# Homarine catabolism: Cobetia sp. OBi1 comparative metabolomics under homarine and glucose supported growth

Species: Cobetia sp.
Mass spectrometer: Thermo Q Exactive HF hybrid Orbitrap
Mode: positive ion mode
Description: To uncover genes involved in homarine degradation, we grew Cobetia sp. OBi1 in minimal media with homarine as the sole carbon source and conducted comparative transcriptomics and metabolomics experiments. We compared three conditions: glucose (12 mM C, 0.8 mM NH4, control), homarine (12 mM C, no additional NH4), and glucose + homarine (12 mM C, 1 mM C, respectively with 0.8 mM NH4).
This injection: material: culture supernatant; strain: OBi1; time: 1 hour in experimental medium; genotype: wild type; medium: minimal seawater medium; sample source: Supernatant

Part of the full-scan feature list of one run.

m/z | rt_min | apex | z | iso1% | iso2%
133.028 | 13.99 | 2.2e5 | - | - | -
60.045 | 14.04 | 4.1e5 | - | - | -
60.045 | 14.10 | 4.2e5 | - | - | -
142.939 | 14.12 | 2.1e5 | - | - | -
94.066 | 14.14 | 3.6e5 | - | - | -
60.058 | 14.17 | 2.3e5 | - | - | -
297.159 | 14.18 | 6.0e5 | 1 | 10 | 5
130.159 | 14.28 | 1.7e5 | - | - | -
94.066 | 14.44 | 3.3e5 | - | - | -
114.092 | 14.46 | 2.1e5 | - | - | -
100.076 | 14.47 | 2.1e5 | - | - | -
60.045 | 14.49 | 4.8e5 | - | - | -
60.045 | 14.55 | 4.6e5 | - | - | -
60.058 | 14.55 | 2.5e5 | - | - | -
94.066 | 14.58 | 4.2e5 | - | - | -
114.092 | 14.58 | 1.9e5 | - | - | -
130.159 | 14.58 | 1.7e5 | - | - | -
64.017 | 14.89 | 1.7e5 | - | - | -
114.092 | 14.91 | 2.1e5 | - | - | -
130.159 | 14.97 | 1.6e5 | - | - | -
60.045 | 15.10 | 4.8e5 | - | - | -
100.076 | 15.18 | 1.8e5 | - | - | -
60.045 | 15.22 | 4.7e5 | - | - | -
60.058 | 15.24 | 2.6e5 | - | - | -
64.017 | 15.37 | 1.9e5 | - | - | -
138.055 | 15.41 | 1.5e7 | 1 | 7 | -
367.095 | 15.41 | 6.8e6 | 1 | 6 | -
196.108 | 15.41 | 1.5e6 | - | - | -
60.065 | 15.41 | 1.1e6 | - | - | -
94.066 | 15.41 | 7.2e5 | - | - | -
73.077 | 15.41 | 5.9e5 | - | - | -
141.074 | 15.41 | 5.0e5 | - | - | -
156.991 | 15.41 | 4.4e5 | - | - | -
124.087 | 15.41 | 3.0e5 | - | - | -
118.087 | 15.41 | 2.8e5 | 1 | 6 | 6
143.082 | 15.41 | 2.6e5 | - | - | -
117.114 | 15.41 | 2.5e5 | - | - | -
111.092 | 15.41 | 2.5e5 | - | - | -
75.056 | 15.41 | 2.0e5 | - | - | -
97.077 | 15.41 | 1.8e5 | - | - | -
101.072 | 15.41 | 1.8e5 | - | - | -
180.110 | 15.41 | 1.7e5 | - | - | -
60.058 | 15.43 | 3.7e5 | 1 | 8 | -
100.076 | 15.46 | 2.0e5 | - | - | -
60.045 | 15.58 | 5.1e5 | - | - | -
100.076 | 15.62 | 1.9e5 | - | - | -
114.092 | 15.63 | 2.2e5 | - | - | -
100.076 | 15.68 | 1.9e5 | - | - | -
118.087 | 15.73 | 1.6e5 | - | - | -
124.087 | 15.74 | 2.0e5 | - | - | -
100.076 | 15.85 | 1.6e5 | - | - | -
94.066 | 15.87 | 4.0e5 | - | - | -
100.076 | 15.99 | 1.7e5 | - | - | -
138.055 | 16.07 | 8.7e5 | - | - | -
64.017 | 16.07 | 2.4e5 | - | - | -
124.087 | 16.12 | 1.9e5 | - | - | -
73.077 | 16.14 | 1.5e5 | - | - | -
138.055 | 16.17 | 1.7e6 | 1 | 6 | -
60.045 | 16.23 | 5.1e5 | - | - | -
100.113 | 16.52 | 2.2e5 | - | - | -
60.058 | 16.55 | 2.6e5 | - | - | -
60.045 | 16.56 | 5.4e5 | - | - | -
100.076 | 16.58 | 1.8e5 | - | - | -
178.987 | 16.60 | 1.9e5 | 1 | 10 | -
207.018 | 16.71 | 2.7e5 | - | - | -
193.002 | 16.72 | 2.4e5 | - | - | -
139.988 | 16.72 | 1.8e5 | - | - | -
124.087 | 16.74 | 1.7e5 | - | - | -
114.092 | 16.77 | 2.1e5 | - | - | -
64.017 | 16.86 | 2.3e5 | - | - | -
60.045 | 16.88 | 5.4e5 | - | - | -
124.087 | 16.93 | 1.8e5 | - | - | -
60.045 | 16.98 | 5.0e5 | - | - | -
100.076 | 17.06 | 1.6e5 | - | - | -
62.983 | 17.15 | 1.6e5 | - | - | -
60.045 | 17.18 | 5.3e5 | - | - | -
60.045 | 17.30 | 5.3e5 | - | - | -
100.076 | 17.31 | 1.6e5 | - | - | -
60.045 | 17.41 | 5.6e5 | - | - | -
62.983 | 17.41 | 1.7e5 | - | - | -
72.082 | 17.42 | 2.5e5 | - | - | -
112.062 | 17.42 | 2.3e5 | - | - | -
100.076 | 17.42 | 2.0e5 | - | - | -
94.066 | 17.46 | 2.9e5 | - | - | -
60.045 | 17.47 | 5.7e5 | - | - | -
124.087 | 17.49 | 1.7e5 | - | - | -
115.087 | 17.57 | 2.2e5 | 1 | 8 | -
118.087 | 17.57 | 1.6e5 | 1 | 9 | -
60.045 | 17.66 | 5.6e5 | - | - | -
114.092 | 17.66 | 2.1e5 | - | - | -
94.066 | 17.71 | 2.7e5 | - | - | -
94.066 | 17.80 | 3.5e5 | - | - | -
138.055 | 17.88 | 7.7e5 | 1 | 7 | -
60.045 | 17.89 | 5.8e5 | - | - | -
100.076 | 18.40 | 1.7e5 | - | - | -
100.076 | 18.58 | 1.6e5 | - | - | -
64.017 | 18.66 | 2.7e5 | - | - | -
60.045 | 18.78 | 6.6e5 | - | - | -
60.058 | 18.78 | 2.4e5 | - | - | -
100.076 | 18.84 | 1.6e5 | - | - | -
100.076 | 19.22 | 1.9e5 | - | - | -
94.066 | 19.24 | 2.5e5 | - | - | -
112.062 | 19.24 | 2.5e5 | - | - | -
72.082 | 19.24 | 2.3e5 | - | - | -
100.076 | 19.32 | 2.0e5 | - | - | -
115.087 | 19.32 | 1.6e5 | - | - | -
124.087 | 19.42 | 1.8e5 | - | - | -
124.087 | 19.58 | 1.6e5 | 1 | 8 | -
122.007 | 19.72 | 1.5e5 | - | - | -
64.017 | 19.96 | 2.3e5 | - | - | -
62.983 | 19.97 | 1.8e5 | - | - | -
94.066 | 20.16 | 2.0e5 | - | - | -
125.038 | 20.16 | 1.6e5 | - | - | -
124.087 | 20.19 | 1.6e5 | 1 | 10 | -
112.062 | 20.21 | 2.6e5 | - | - | -
72.082 | 20.21 | 2.3e5 | - | - | -
100.076 | 20.30 | 2.2e5 | - | - | -
100.076 | 20.43 | 2.0e5 | - | - | -
92.038 | 20.43 | 1.9e5 | - | - | -
74.061 | 20.49 | 1.6e5 | - | - | -
62.983 | 20.62 | 2.0e5 | - | - | -
92.038 | 20.69 | 1.9e5 | - | - | -
122.007 | 20.79 | 1.8e5 | - | - | -
74.061 | 20.88 | 1.6e5 | - | - | -
100.088 | 20.98 | 1.7e5 | - | - | -
92.038 | 21.06 | 2.0e5 | - | - | -
100.076 | 21.06 | 2.0e5 | - | - | -
100.076 | 21.21 | 1.8e5 | 1 | 9 | -
100.088 | 21.23 | 1.7e5 | - | - | -
100.076 | 21.31 | 1.9e5 | - | - | -
100.088 | 21.32 | 1.7e5 | - | - | -
64.017 | 21.34 | 2.3e5 | - | - | -
62.983 | 21.35 | 1.9e5 | - | - | -
74.061 | 21.35 | 1.7e5 | - | - | -
94.066 | 21.40 | 2.0e5 | - | - | -
64.017 | 21.43 | 2.0e5 | - | - | -
62.983 | 21.45 | 1.8e5 | - | - | -
92.038 | 21.48 | 1.7e5 | 1 | 8 | -
92.038 | 21.54 | 1.8e5 | - | - | -
100.088 | 21.57 | 1.7e5 | - | - | -
95.050 | 21.60 | 1.6e5 | - | - | -
74.061 | 21.62 | 1.8e5 | - | - | -
64.017 | 21.74 | 2.1e5 | - | - | -
100.088 | 21.74 | 1.7e5 | - | - | -
100.076 | 21.81 | 1.7e5 | - | - | -
139.018 | 21.82 | 1.3e6 | - | - | -
